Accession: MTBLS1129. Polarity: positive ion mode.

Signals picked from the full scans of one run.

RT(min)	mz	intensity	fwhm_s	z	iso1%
4.04	580.757	1.8e4	2	-	-
4.04	599.149	1.7e4	1	-	-
4.04	597.347	1.5e4	2	-	-
4.04	741.191	1.5e4	2	-	-
4.04	985.247	1.4e4	1	-	-
4.04	592.166	1.4e4	1	-	-
4.04	982.893	1.3e4	1	3	137
4.04	580.956	1.3e4	2	-	-
4.04	734.458	1.2e4	1	-	-
4.04	730.927	1.1e4	1	-	-
4.04	732.178	1.1e4	2	2	99
4.04	596.747	1.1e4	1	-	-
4.04	714.436	1.1e4	2	-	-
4.04	498.806	1.1e4	3	-	-
4.04	498.976	9.1e3	2	-	-
4.04	731.180	7.5e3	1	-	-
4.05	599.376	4.8e4	2	-	-
4.05	600.567	4.2e4	2	-	-
4.05	744.962	3.6e4	3	2	56
4.05	600.772	3.4e4	2	-	-
4.05	599.980	3.2e4	2	-	-
4.05	600.371	3.1e4	2	-	-
4.05	604.573	3.0e4	2	-	-
4.05	616.371	2.7e4	2	-	-
4.05	592.964	2.4e4	2	-	-
4.05	995.922	2.2e4	2	3	121
4.05	589.561	2.1e4	2	-	-
4.05	616.566	2.0e4	1	-	-
4.05	596.947	2.0e4	2	-	-
4.05	744.712	1.9e4	2	2	125
4.05	606.151	1.6e4	2	-	-
4.05	608.951	1.5e4	1	-	-
4.05	743.187	1.5e4	2	2	88
4.05	600.971	1.4e4	2	-	-
4.05	743.443	1.4e4	2	2	63
4.05	506.977	1.3e4	1	-	-
4.05	503.476	1.2e4	2	-	-
4.05	741.933	1.2e4	2	-	-
4.05	741.682	9.5e3	1	-	-
4.05	597.547	9.0e3	1	-	-
4.05	987.609	8.8e3	2	-	-
4.05	608.180	5.3e4	2	-	-
4.05	603.583	4.8e4	3	-	-
4.05	609.173	4.3e4	2	1	39
4.05	751.700	4.2e4	2	-	-
4.05	513.655	4.0e4	2	-	-
4.05	613.381	3.8e4	2	-	-
4.05	608.783	3.6e4	2	-	-
4.05	751.954	3.5e4	2	-	-
4.05	625.175	3.0e4	2	-	-
4.05	592.765	2.7e4	2	-	-
4.05	616.172	2.7e4	3	-	-
4.05	625.376	2.5e4	1	-	-
4.05	589.362	2.4e4	2	-	-
4.05	514.480	2.1e4	2	-	-
4.05	997.900	2.1e4	2	-	-
4.05	609.774	2.0e4	1	-	-
4.05	598.367	2.0e4	2	-	-
4.05	754.446	2.0e4	2	2	58
4.05	510.813	1.9e4	2	-	-
4.05	765.705	1.9e4	2	-	-
4.05	506.315	1.8e4	2	-	-
4.05	506.144	1.8e4	2	-	-
4.05	754.182	1.7e4	2	-	-
4.05	507.147	1.7e4	1	-	-
4.05	998.239	1.6e4	2	-	-
4.05	757.203	1.5e4	2	-	-
4.05	752.689	1.1e4	1	-	-
4.06	612.386	5.6e4	2	-	-
4.06	762.707	4.8e4	2	-	-
4.06	609.374	4.7e4	2	1	60
4.06	622.980	3.9e4	2	-	-
4.06	609.575	3.8e4	2	-	-
4.06	755.967	3.0e4	2	2	55
4.06	601.570	2.9e4	2	-	-
4.06	598.167	2.9e4	2	-	-
4.06	756.221	2.8e4	2	-	-
4.06	513.485	2.7e4	3	3	78
4.06	601.772	2.5e4	2	-	-
4.06	607.170	2.4e4	2	-	-
4.06	614.760	2.3e4	2	-	-
4.06	521.325	2.2e4	2	-	-
4.06	765.191	2.2e4	2	-	-
4.06	765.453	2.1e4	2	-	-
4.06	755.714	1.8e4	1	-	-
4.06	617.758	1.8e4	2	-	-
4.06	514.317	1.7e4	2	3	126
4.06	763.952	1.7e4	1	-	-
4.06	512.830	1.6e4	1	-	-
4.06	764.933	1.3e4	1	-	-
4.06	510.158	1.1e4	1	-	-
4.06	616.985	5.3e4	2	-	-
4.06	773.714	5.2e4	2	-	-
4.06	618.178	5.0e4	2	-	-
4.06	520.823	4.6e4	3	3	90
4.06	622.185	4.4e4	2	-	-
4.06	617.590	4.2e4	2	-	-
4.06	617.978	4.0e4	2	-	-
4.06	766.976	3.9e4	3	2	70
4.06	618.378	3.4e4	2	-	-
